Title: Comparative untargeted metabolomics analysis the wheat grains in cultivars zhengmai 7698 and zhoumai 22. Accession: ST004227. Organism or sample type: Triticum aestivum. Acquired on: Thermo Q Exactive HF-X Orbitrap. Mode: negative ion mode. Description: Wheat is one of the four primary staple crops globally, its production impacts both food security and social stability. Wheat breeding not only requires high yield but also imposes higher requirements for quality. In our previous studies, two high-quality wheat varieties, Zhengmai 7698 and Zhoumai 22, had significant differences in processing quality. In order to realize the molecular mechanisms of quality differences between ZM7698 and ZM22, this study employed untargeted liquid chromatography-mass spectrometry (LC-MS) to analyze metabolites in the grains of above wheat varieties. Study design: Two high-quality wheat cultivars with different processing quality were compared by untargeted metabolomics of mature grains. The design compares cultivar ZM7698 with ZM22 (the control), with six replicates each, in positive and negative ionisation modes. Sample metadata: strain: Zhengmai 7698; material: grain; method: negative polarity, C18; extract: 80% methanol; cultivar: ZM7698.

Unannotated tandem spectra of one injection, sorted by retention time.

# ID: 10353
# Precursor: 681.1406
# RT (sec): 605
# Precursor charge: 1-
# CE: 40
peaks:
[300.9913, 999]
[449.7154, 187]
[241.8832, 182]
[84.8906, 180]
[220.0437, 180]
[77.0528, 168]
$$$$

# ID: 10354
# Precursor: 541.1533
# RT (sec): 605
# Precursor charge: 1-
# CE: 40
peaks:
[102.9557, 999]
[481.3138, 552]
[337.1924, 440]
[256.2397, 341]
[255.2351, 283]
[300.9739, 197]
[112.9851, 118]
[279.2355, 112]
[192.8254, 89]
[120.0534, 86]
[277.2960, 86]
[55.0566, 79]
$$$$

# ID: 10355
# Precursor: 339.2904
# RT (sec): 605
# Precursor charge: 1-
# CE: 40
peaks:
[295.2654, 999]
[300.9974, 774]
[183.0116, 695]
[279.2362, 330]
[298.9956, 168]
[271.2308, 156]
[295.3003, 151]
[267.2709, 113]
[279.2697, 104]
[221.9306, 99]
[171.8145, 96]
[256.2463, 93]
[278.9907, 93]
$$$$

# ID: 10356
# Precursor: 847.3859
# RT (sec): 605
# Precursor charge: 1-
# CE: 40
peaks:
[301.0043, 999]
[300.9539, 357]
[184.1374, 353]
[347.9633, 346]
[175.8486, 339]
[301.0723, 330]
[134.9374, 312]
[233.1195, 300]
[110.0859, 295]
[314.6678, 289]
[107.0476, 289]
$$$$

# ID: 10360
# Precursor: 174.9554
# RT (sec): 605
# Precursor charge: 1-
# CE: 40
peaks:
[146.9603, 999]
[118.9652, 291]
[174.9554, 179]
[160.9760, 53]
$$$$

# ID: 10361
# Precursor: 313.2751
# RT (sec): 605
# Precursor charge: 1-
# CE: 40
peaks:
[313.2749, 999]
[267.2695, 397]
[91.0209, 190]
[57.0337, 48]
[215.8344, 47]
[215.8717, 40]
[74.9903, 38]
[295.2680, 27]
[301.0078, 26]
[271.2305, 18]
[93.0008, 17]
[272.9967, 17]
[89.0238, 16]
[178.9943, 15]
$$$$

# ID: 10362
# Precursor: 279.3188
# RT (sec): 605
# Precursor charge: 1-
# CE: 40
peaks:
[214.9361, 999]
$$$$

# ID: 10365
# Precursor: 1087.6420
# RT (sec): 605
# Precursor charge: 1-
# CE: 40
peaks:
[300.9801, 999]
[279.2369, 597]
[347.2260, 562]
[581.4628, 506]
[128.9585, 196]
[174.9848, 193]
[123.9614, 180]
$$$$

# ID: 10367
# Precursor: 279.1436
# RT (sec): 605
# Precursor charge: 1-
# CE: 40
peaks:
[279.2330, 999]
[279.2011, 39]
[279.1853, 31]
[279.1629, 13]
$$$$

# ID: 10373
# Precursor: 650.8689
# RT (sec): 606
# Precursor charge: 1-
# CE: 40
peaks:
[215.1016, 999]
[279.2378, 254]
[280.2408, 192]
[300.9772, 167]
[348.2290, 145]
[582.4611, 104]
[347.2233, 100]
[248.2626, 90]
[269.2810, 73]
$$$$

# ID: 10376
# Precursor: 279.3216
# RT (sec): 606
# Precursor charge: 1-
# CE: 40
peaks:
[261.2241, 999]
$$$$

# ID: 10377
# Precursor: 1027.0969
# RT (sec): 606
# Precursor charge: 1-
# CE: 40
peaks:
[300.9829, 999]
[711.9003, 262]
[970.1334, 115]
[786.1688, 108]
[626.3546, 106]
[792.0319, 104]
[312.6702, 101]
[854.3436, 100]
[84.9528, 97]
[312.7396, 95]
$$$$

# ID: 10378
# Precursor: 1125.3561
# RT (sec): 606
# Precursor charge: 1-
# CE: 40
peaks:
[300.9959, 999]
[221.6670, 401]
[221.6449, 372]
[171.6555, 187]
[202.8201, 184]
[150.0481, 153]
$$$$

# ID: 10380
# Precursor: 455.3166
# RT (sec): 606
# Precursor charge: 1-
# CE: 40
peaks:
[455.3211, 999]
[112.9846, 367]
[216.2305, 323]
[411.3285, 211]
[114.9890, 205]
[109.0658, 167]
[250.9674, 135]
[122.0373, 109]
[248.9635, 89]
[300.9801, 85]
[179.0360, 73]
[135.0449, 67]
[180.9735, 56]
[182.9774, 49]
$$$$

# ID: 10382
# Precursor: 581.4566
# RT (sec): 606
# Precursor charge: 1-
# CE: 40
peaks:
[279.2332, 999]
[581.4565, 745]
[535.5208, 150]
[215.9278, 142]
[104.9528, 115]
[215.9538, 76]
[240.9308, 76]
[300.9808, 68]
[112.9850, 66]
[297.2922, 45]
[279.2683, 39]
[255.2339, 34]
[308.9189, 32]
[105.0363, 23]
$$$$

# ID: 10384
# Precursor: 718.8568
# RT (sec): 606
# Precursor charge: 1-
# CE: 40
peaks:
[300.9805, 999]
[710.3952, 360]
[279.2354, 170]
[284.3071, 159]
[620.6688, 136]
[202.0998, 129]
[121.8920, 116]
$$$$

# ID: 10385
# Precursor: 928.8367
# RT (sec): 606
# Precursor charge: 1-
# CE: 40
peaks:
[213.7585, 999]
[301.0072, 200]
[300.9643, 62]
[256.8646, 56]
[328.8892, 50]
$$$$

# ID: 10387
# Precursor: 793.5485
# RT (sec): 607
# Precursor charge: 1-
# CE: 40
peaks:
[300.9801, 999]
[426.8562, 371]
[281.2522, 344]
[279.2362, 330]
[331.8297, 316]
[370.8876, 304]
[75.0082, 253]
$$$$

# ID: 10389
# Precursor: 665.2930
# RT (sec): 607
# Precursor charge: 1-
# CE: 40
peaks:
[300.9951, 999]
[597.3048, 481]
[281.2502, 365]
[548.8854, 313]
[348.2760, 309]
[582.0630, 297]
[250.1637, 281]
[270.0034, 280]
[60.0220, 247]
$$$$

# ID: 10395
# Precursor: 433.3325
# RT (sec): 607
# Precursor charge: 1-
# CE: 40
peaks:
[433.3311, 999]
[415.3218, 306]
[152.9952, 220]
[301.0098, 98]
[371.3368, 97]
[78.9586, 96]
[300.9678, 66]
[160.9768, 41]
[284.9791, 41]
[389.3493, 41]
[392.9855, 39]
[276.9950, 32]
[158.9764, 28]
[64.9735, 27]
$$$$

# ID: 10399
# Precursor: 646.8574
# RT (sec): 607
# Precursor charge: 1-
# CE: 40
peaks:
[216.2036, 999]
[301.0023, 223]
[173.0027, 110]
[535.4066, 105]
[438.9920, 97]
[614.3865, 88]
[120.0551, 88]
$$$$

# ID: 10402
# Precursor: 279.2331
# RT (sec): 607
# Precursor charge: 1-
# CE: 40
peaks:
[279.2331, 999]
[279.2008, 33]
[279.1838, 26]
[279.1628, 13]
$$$$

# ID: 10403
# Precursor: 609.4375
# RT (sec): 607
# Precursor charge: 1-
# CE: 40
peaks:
[300.9717, 999]
[301.0134, 554]
[265.7927, 374]
[64.9362, 351]
[191.7742, 312]
[170.9138, 311]
[289.7827, 298]
[102.9566, 294]
[206.1166, 266]
$$$$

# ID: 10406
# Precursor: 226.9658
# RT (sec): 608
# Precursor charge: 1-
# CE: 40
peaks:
[158.9778, 999]
[130.9827, 827]
[213.8849, 239]
[213.9110, 183]
[114.9878, 153]
[142.9916, 128]
[178.9940, 107]
[163.0003, 95]
[102.9885, 88]
[86.9934, 73]
[206.9894, 71]
[70.9981, 51]
[92.9954, 44]
[187.0020, 40]
$$$$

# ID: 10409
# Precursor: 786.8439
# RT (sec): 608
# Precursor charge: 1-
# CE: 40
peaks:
[216.7992, 999]
[300.9993, 282]
[216.8253, 249]
[62.3821, 144]
[98.4670, 131]
[54.6807, 131]
[108.6091, 126]
[78.3319, 121]
[173.3118, 120]
[139.5679, 115]
$$$$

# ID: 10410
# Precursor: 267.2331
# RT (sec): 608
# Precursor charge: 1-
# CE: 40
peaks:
[267.2335, 999]
[226.9967, 90]
[247.0032, 77]
[178.9940, 64]
[206.9897, 50]
[216.9902, 50]
[115.9209, 35]
[204.9370, 28]
[98.9555, 27]
[224.1693, 27]
$$$$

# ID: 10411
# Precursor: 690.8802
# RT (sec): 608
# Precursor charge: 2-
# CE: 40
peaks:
[281.2492, 999]
[125.0959, 845]
[300.9781, 532]
[201.1130, 458]
[221.6597, 428]
[221.6384, 409]
[128.1125, 224]
[996.2798, 219]
[336.9972, 208]
[288.6164, 189]
[136.4991, 188]
[301.0449, 188]
[251.0910, 187]
[114.3981, 172]
$$$$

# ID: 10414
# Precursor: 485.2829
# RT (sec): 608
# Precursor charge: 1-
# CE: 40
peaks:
[485.2828, 999]
[111.0805, 95]
[255.2330, 70]
[469.2532, 50]
[53.9198, 39]
[173.0809, 38]
[62.9630, 36]
[301.0061, 33]
[229.1120, 25]
[247.1226, 23]
[421.3175, 14]
[78.9584, 12]
[280.1275, 11]
[102.9562, 9]
$$$$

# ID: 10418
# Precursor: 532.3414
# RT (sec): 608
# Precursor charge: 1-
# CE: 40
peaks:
[307.2644, 999]
[532.3409, 595]
[78.9578, 187]
[300.9734, 169]
[301.0159, 82]
[224.0722, 74]
[134.9421, 45]
[415.6768, 43]
[59.9756, 33]
$$$$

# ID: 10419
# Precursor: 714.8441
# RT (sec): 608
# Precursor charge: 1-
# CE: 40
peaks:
[255.2334, 999]
[301.0041, 310]
[152.9947, 290]
[78.9585, 229]
[711.0399, 134]
[279.2356, 125]
[300.9618, 105]
[333.3636, 72]
[709.5716, 61]
[174.2245, 60]
[92.9568, 58]
[51.9090, 58]
[694.7289, 56]
[196.0611, 51]
$$$$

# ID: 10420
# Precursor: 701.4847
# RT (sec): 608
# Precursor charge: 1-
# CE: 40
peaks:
[301.0039, 999]
[300.9616, 334]
[652.2668, 224]
[685.8030, 217]
[423.4299, 197]
[469.5134, 177]
$$$$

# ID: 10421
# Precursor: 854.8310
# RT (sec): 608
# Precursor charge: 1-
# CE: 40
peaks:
[215.1975, 999]
[300.9871, 323]
[292.0285, 115]
[767.0229, 110]
$$$$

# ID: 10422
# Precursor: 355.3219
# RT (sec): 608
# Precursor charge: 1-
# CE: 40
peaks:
[355.3239, 999]
[215.1932, 196]
[334.9972, 86]
[218.9857, 58]
[215.2305, 56]
[295.0035, 48]
[190.9933, 43]
[300.9827, 43]
[215.1558, 38]
[158.9040, 37]
[228.9930, 37]
[117.8712, 35]
$$$$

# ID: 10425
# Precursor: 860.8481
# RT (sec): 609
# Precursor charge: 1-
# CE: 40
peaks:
[218.0612, 999]
[218.0345, 886]
[300.9881, 564]
[379.4503, 317]
[760.0502, 289]
[131.1655, 284]
[63.9074, 282]
[350.2942, 267]
$$$$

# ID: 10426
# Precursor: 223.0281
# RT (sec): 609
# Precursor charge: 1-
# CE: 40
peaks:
[223.0281, 999]
[74.9897, 94]
[149.0088, 73]
[206.9970, 39]
[93.0011, 22]
[202.9934, 17]
[112.9857, 13]
[182.9893, 13]
[116.9957, 10]
[92.9951, 7]
[154.9940, 6]
[179.1089, 5]
[86.9855, 5]
$$$$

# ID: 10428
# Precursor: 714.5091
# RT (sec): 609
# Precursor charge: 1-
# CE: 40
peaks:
[255.2327, 999]
[714.5112, 379]
[301.0129, 274]
[300.9689, 272]
[152.9970, 266]
[78.9587, 239]
[711.1157, 209]
[279.2359, 129]
[554.7206, 69]
[297.7455, 67]
[561.0690, 66]
[655.1865, 64]
[65.9006, 64]
[103.0634, 60]
$$$$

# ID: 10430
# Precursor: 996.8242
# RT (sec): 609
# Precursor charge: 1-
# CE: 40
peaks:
[213.8439, 999]
[213.8175, 755]
[301.0065, 346]
[364.9075, 111]
[285.2990, 109]
[692.6552, 108]
[645.5507, 102]
$$$$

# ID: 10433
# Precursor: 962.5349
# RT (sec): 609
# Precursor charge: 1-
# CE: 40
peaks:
[300.9701, 999]
[301.0302, 621]
[112.9850, 376]
[615.1161, 375]
[300.9114, 329]
$$$$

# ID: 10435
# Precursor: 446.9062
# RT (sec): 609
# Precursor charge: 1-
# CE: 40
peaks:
[174.9555, 999]
[146.9603, 474]
[242.9434, 464]
[301.0045, 98]
[310.9300, 67]
[118.9665, 39]
[225.0106, 31]
[242.9180, 25]
[174.9306, 23]
[300.9619, 21]
$$$$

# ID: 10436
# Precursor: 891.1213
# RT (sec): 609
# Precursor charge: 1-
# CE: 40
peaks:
[215.0297, 999]
[300.9836, 269]
[612.4503, 89]
[205.7801, 80]
[762.4129, 76]
[162.9589, 74]
$$$$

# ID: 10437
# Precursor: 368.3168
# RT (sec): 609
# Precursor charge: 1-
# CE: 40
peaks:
[130.0864, 999]
[368.3176, 975]
[213.9806, 387]
[300.9860, 103]
[324.3319, 65]
[164.9285, 46]
[174.9570, 27]
[57.9598, 20]
$$$$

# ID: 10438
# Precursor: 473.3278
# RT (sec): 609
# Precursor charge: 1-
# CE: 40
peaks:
[473.3313, 999]
[429.3386, 514]
[301.0055, 436]
[83.0490, 274]
[125.0611, 238]
[300.9627, 138]
[357.3214, 79]
[329.3826, 67]
[102.9567, 67]
[56.0075, 63]
$$$$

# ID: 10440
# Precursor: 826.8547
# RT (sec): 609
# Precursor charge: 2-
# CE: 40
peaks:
[279.2332, 999]
[766.5402, 888]
[281.2484, 76]
[300.9978, 67]
[277.2171, 64]
[168.0415, 35]
[709.4718, 22]
$$$$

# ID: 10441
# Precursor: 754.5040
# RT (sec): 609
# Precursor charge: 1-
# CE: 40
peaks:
[301.0069, 999]
[279.2357, 770]
[152.9962, 432]
[78.9582, 373]
[706.0012, 330]
[163.0960, 239]
$$$$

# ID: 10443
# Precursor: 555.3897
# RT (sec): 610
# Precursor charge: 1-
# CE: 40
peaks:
[555.3944, 999]
[495.3379, 726]
[225.1165, 628]
[255.2365, 542]
[270.2563, 533]
[300.9801, 530]
[99.0084, 300]
[269.2523, 270]
[207.1040, 243]
[243.1286, 203]
[252.0393, 190]
[396.1496, 176]
[56.9058, 163]
$$$$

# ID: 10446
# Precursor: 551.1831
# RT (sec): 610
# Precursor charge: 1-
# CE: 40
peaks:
[112.9846, 999]
[347.2204, 724]
[279.2324, 447]
[300.9960, 317]
[415.2129, 119]
[483.2760, 119]
[255.2357, 117]
[180.9741, 104]
[443.0235, 62]
$$$$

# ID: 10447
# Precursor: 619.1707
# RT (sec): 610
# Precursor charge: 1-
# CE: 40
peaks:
[216.8626, 999]
[300.9903, 362]
[112.9850, 234]
[347.2252, 174]
[288.1586, 156]
[217.9551, 155]
[95.8804, 155]
[279.2361, 154]
[497.4282, 152]
[103.1004, 134]
$$$$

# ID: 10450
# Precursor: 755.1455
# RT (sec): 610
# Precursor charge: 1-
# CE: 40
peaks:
[300.9822, 999]
[279.2375, 894]
[78.9583, 523]
[152.9965, 453]
[623.6309, 394]
[100.0905, 345]
[103.0264, 296]
$$$$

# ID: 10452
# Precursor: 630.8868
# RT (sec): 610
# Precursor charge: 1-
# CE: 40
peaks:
[300.9962, 999]
[478.1065, 165]
[401.8555, 147]
[130.1157, 131]
[116.0843, 114]
$$$$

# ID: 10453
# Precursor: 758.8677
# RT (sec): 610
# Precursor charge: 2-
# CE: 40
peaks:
[213.7767, 999]
[300.9739, 172]
[301.0161, 108]
[271.2292, 65]
[1071.1466, 64]
[553.5277, 59]
[314.6007, 57]
[174.3629, 57]
[151.8429, 53]
[121.1624, 50]
[122.7592, 49]
[128.0739, 48]
$$$$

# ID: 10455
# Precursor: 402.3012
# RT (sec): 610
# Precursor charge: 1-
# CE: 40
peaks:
[402.3026, 999]
[164.0713, 483]
[147.0439, 225]
[254.2521, 109]
[129.9758, 104]
[61.9873, 76]
[300.9864, 61]
[91.0544, 54]
[340.0356, 47]
[301.0398, 45]
[375.4262, 43]
[330.2198, 41]
[62.0564, 39]
[176.8717, 39]
$$$$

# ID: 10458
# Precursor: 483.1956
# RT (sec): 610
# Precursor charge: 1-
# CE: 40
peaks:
[255.2331, 999]
[214.0122, 849]
[347.2208, 587]
[279.2333, 474]
[112.9846, 391]
[152.9950, 268]
[301.0033, 169]
[78.9580, 96]
[288.3613, 57]
[289.2809, 55]
[215.0827, 51]
[155.0180, 47]
[78.8946, 47]
[234.2859, 44]
$$$$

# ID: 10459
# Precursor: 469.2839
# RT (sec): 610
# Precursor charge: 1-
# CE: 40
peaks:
[469.2848, 999]
[96.9590, 348]
[112.9845, 236]
[300.9975, 101]
[248.9633, 63]
[79.9566, 52]
[180.9742, 25]
[77.0926, 24]
[338.1172, 23]
$$$$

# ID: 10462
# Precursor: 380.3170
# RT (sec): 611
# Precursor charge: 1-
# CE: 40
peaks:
[380.3221, 999]
[116.0705, 894]
[174.9559, 345]
[175.9590, 310]
[146.9598, 265]
[300.9852, 189]
[147.9649, 93]
[243.9485, 81]
[242.9453, 57]
[349.9855, 49]
[99.9589, 44]
$$$$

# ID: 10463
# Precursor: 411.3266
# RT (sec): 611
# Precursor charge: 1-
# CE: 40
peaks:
[411.3273, 999]
[395.2955, 183]
[301.0000, 167]
[274.8894, 45]
[206.8990, 40]
[109.0653, 40]
[353.2899, 38]
[378.3992, 35]
[106.0475, 32]
[95.0217, 31]
[203.9605, 30]
[58.9314, 26]
$$$$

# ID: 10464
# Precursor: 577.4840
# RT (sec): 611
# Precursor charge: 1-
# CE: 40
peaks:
[297.2432, 999]
[509.2894, 660]
[577.4911, 516]
[281.2480, 398]
[300.9695, 373]
[301.0128, 296]
[174.9574, 294]
[304.9191, 255]
[152.9950, 114]
[78.9586, 111]
[297.8154, 103]
[158.9959, 97]
[146.9620, 89]
[508.4375, 87]
$$$$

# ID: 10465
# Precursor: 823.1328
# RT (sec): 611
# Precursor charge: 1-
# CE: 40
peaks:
[300.9732, 999]
[301.0160, 454]
[710.6329, 362]
[294.2415, 192]
[638.7366, 180]
[168.0530, 167]
[389.9486, 164]
$$$$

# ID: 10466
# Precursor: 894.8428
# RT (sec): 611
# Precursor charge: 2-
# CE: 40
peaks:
[300.9829, 999]
[221.6497, 510]
[301.0436, 401]
[221.6712, 380]
[747.4017, 300]
[517.4107, 286]
[710.6029, 284]
[433.5193, 281]
[184.7287, 248]
$$$$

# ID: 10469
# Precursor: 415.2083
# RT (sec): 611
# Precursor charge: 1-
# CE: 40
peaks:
[279.2328, 999]
[347.2217, 710]
[215.0078, 520]
[112.9846, 478]
[215.0344, 384]
[369.2847, 224]
[152.9963, 159]
[300.9673, 149]
[301.0072, 144]
[288.7211, 83]
[381.3773, 72]
[373.3560, 69]
[153.8909, 65]
[167.7939, 65]
$$$$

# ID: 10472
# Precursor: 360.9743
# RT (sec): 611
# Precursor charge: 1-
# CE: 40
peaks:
[157.0111, 999]
[89.0233, 971]
[213.7813, 955]
[213.7554, 331]
[293.1838, 244]
[301.0051, 197]
[112.9848, 139]
[224.9996, 115]
[96.9598, 109]
[280.9881, 95]
[268.8448, 78]
[340.9893, 74]
[188.9992, 72]
[337.1118, 69]
$$$$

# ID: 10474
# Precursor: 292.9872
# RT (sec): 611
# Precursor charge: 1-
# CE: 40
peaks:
[96.9591, 999]
[89.0233, 971]
[157.0111, 694]
[272.9996, 141]
[252.9921, 100]
[221.1569, 83]
[112.9850, 81]
[233.0044, 70]
$$$$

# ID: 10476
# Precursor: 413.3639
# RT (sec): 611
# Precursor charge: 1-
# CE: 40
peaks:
[413.3690, 999]
[300.9929, 460]
[123.0451, 255]
[72.9924, 188]
[236.0249, 85]
[62.0623, 83]
$$$$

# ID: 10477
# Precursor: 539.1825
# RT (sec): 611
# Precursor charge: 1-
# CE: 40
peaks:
[112.9847, 999]
[300.9911, 598]
[335.2257, 577]
[267.2359, 280]
[130.9444, 192]
[255.8457, 169]
[462.7965, 145]
$$$$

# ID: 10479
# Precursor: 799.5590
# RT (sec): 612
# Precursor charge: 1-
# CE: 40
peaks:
[255.2334, 999]
[279.2361, 621]
[300.9751, 307]
[309.8560, 221]
[367.8623, 208]
[167.7961, 201]
[68.9508, 199]
$$$$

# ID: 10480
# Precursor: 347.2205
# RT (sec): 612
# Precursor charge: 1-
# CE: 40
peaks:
[279.2330, 999]
[347.2205, 605]
[301.0098, 64]
[300.9657, 41]
[279.2008, 26]
$$$$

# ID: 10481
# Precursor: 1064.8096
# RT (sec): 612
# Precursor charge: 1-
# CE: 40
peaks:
[213.5952, 999]
[301.0025, 212]
[88.1940, 51]
[77.6057, 47]
[192.0516, 46]
[166.1233, 46]
[103.5350, 46]
[267.3743, 45]
[74.5796, 42]
$$$$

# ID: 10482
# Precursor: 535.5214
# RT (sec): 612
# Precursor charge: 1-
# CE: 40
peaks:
[535.5219, 999]
[297.2913, 738]
[300.9770, 233]
[254.2512, 91]
[229.9500, 48]
[342.2214, 45]
$$$$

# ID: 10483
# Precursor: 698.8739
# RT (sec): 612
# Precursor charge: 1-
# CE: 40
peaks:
[301.0014, 999]
[70.0071, 146]
[534.9042, 144]
[190.9611, 133]
$$$$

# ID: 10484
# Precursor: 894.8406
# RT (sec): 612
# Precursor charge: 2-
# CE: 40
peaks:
[213.5891, 999]
[300.9770, 199]
[872.1058, 57]
[1022.8815, 57]
[518.2759, 53]
[301.9902, 50]
$$$$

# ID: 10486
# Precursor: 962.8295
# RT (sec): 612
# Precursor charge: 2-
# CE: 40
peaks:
[216.4321, 999]
[216.4592, 950]
[301.0023, 439]
[619.8069, 289]
[1360.3842, 270]
[1743.2831, 240]
[459.9534, 228]
[282.2715, 223]
[673.1439, 218]
[1484.3582, 218]
$$$$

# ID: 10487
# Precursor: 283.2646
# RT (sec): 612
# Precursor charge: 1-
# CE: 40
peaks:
[283.2682, 999]
[267.0787, 131]
[242.9886, 59]
[214.9931, 55]
[216.9892, 50]
[262.9948, 45]
[194.9886, 40]
[223.0038, 37]
[202.9946, 30]
[202.1853, 29]
$$$$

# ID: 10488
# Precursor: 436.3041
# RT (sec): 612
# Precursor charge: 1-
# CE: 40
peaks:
[152.9951, 999]
[78.9579, 528]
[368.3177, 300]
[130.0864, 270]
[153.9989, 157]
[214.2495, 57]
[300.9906, 52]
[96.9686, 49]
[164.9279, 31]
[218.8110, 27]
$$$$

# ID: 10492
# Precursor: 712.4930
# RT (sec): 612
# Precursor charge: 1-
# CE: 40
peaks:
[301.0085, 999]
[253.2181, 885]
[279.2338, 824]
[712.4994, 573]
[78.9587, 527]
[300.9670, 506]
[710.6910, 379]
[152.9969, 363]
[482.7445, 210]
[97.1284, 206]
[85.9680, 200]
$$$$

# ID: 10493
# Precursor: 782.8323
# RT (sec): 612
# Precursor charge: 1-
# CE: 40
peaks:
[300.9818, 999]
[711.9327, 253]
[242.1790, 176]
[218.2560, 174]
$$$$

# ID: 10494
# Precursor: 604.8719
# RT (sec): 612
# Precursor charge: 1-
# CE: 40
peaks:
[300.9956, 999]
[262.9908, 215]
[315.2159, 201]
[461.1873, 180]
[173.9136, 170]
[62.9695, 159]
$$$$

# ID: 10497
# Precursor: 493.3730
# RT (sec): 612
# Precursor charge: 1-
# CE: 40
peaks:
[493.3737, 999]
[215.8679, 570]
[300.9905, 175]
[112.9855, 140]
[351.2053, 92]
[215.8468, 62]
[165.8691, 55]
[233.2238, 53]
[103.8741, 52]
$$$$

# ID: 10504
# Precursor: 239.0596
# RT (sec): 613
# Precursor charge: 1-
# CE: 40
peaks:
[223.0282, 999]
[102.9557, 781]
[112.9847, 69]
[91.0210, 62]
[74.9903, 54]
[190.9945, 34]
[149.0104, 34]
[199.0017, 28]
[239.0622, 23]
[170.9449, 23]
[218.9895, 22]
$$$$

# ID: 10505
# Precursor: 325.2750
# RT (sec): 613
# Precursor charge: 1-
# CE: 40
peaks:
[325.2755, 999]
[300.9753, 374]
[183.0117, 275]
[59.0130, 151]
[279.2360, 126]
[301.0175, 114]
[281.2861, 87]
[284.9999, 82]
[264.9905, 75]
[290.7979, 72]
[194.7957, 61]
[159.0423, 60]
[162.1560, 60]
[305.0111, 60]
$$$$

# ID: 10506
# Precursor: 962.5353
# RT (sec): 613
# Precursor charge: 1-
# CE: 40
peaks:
[215.2198, 999]
[215.2466, 620]
[300.9908, 485]
[472.2709, 167]
[363.8876, 162]
[279.9012, 159]
[112.9858, 153]
[916.3085, 140]
[115.1378, 136]
$$$$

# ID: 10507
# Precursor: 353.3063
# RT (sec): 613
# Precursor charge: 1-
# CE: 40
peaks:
[353.3067, 999]
[148.9567, 252]
[216.9466, 137]
[120.9625, 134]
[300.9782, 127]
[96.9599, 122]
[312.9925, 75]
[284.9346, 65]
[301.0143, 61]
[332.9974, 57]
[264.9930, 47]
[187.8787, 45]
[271.9195, 41]
[57.0602, 39]
$$$$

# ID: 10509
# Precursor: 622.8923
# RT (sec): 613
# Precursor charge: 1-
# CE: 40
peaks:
[300.9893, 999]
[152.9966, 196]
[214.9069, 137]
[386.7763, 134]
[165.8809, 124]
[390.0565, 117]
[347.1249, 114]
[507.9228, 113]
[162.0364, 102]
$$$$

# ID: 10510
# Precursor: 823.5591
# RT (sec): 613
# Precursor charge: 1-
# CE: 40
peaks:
[301.0222, 999]
[300.9639, 948]
[300.9525, 864]
[408.9959, 611]
[710.6537, 585]
[339.7450, 518]
[453.0518, 501]
$$$$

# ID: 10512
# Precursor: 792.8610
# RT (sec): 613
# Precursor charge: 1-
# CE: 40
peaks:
[214.8858, 999]
[214.9112, 274]
[301.0120, 225]
[300.9715, 172]
[112.9852, 158]
[370.6731, 101]
[266.1359, 99]
[95.8837, 95]
$$$$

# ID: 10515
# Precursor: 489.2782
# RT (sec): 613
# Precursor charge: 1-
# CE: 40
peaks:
[283.1105, 999]
[214.7533, 196]
[148.9562, 104]
[284.9349, 58]
[300.9818, 46]
[216.9456, 33]
[300.0803, 30]
[283.0763, 25]
[120.9621, 25]
[267.0800, 23]
$$$$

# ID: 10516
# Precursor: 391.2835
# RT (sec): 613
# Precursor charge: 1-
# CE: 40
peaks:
[391.2833, 999]
[323.2998, 128]
[300.9731, 61]
[279.2729, 49]
[323.2609, 48]
[255.2357, 38]
[343.2646, 31]
[323.2241, 24]
[375.2542, 22]
[341.2436, 22]
[85.9034, 20]
[234.9515, 19]
[269.9720, 18]
$$$$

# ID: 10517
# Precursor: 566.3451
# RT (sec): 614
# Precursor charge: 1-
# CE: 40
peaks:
[506.3242, 999]
[281.2495, 767]
[300.9865, 702]
[78.9582, 145]
[335.8000, 141]
[506.9377, 131]
$$$$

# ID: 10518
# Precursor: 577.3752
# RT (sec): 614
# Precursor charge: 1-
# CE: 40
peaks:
[509.2880, 999]
[281.2483, 720]
[577.3831, 455]
[152.9949, 263]
[297.2437, 165]
[300.9775, 158]
[175.0395, 154]
[503.3479, 108]
[133.0297, 104]
[174.9572, 90]
[78.9584, 84]
[304.9162, 62]
[146.9625, 61]
[485.3325, 48]
$$$$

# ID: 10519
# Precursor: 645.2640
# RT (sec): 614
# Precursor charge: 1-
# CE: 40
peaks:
[301.0084, 999]
[300.9644, 510]
[613.7032, 167]
[281.2500, 152]
[297.0972, 143]
[70.0992, 135]
[50.9959, 123]
$$$$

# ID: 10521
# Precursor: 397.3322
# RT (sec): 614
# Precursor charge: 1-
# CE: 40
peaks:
[397.3327, 999]
[192.9306, 146]
[90.9333, 129]
[146.9243, 108]
[333.3212, 84]
[301.0042, 54]
[96.9598, 37]
[59.0130, 37]
[102.9337, 36]
[63.8964, 33]
[160.9781, 33]
$$$$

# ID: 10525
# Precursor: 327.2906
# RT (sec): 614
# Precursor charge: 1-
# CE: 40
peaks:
[327.2905, 999]
[59.0127, 469]
[215.0104, 167]
[300.9913, 56]
[146.9395, 43]
[102.9489, 43]
[215.0361, 33]
[190.9292, 30]
[266.9908, 24]
[238.9926, 19]
[226.9936, 18]
[247.0011, 18]
[281.2878, 17]
[159.0683, 16]
$$$$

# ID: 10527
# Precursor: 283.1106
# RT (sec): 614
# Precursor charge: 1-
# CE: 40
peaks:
[283.1106, 999]
[267.0795, 113]
[213.7988, 98]
[268.0903, 21]
[216.9920, 11]
[262.9973, 10]
[213.8241, 8]
[194.9885, 8]
[214.9955, 8]
[242.9886, 8]
[116.9954, 6]
[152.0618, 6]
[239.2550, 6]
[239.0597, 5]
$$$$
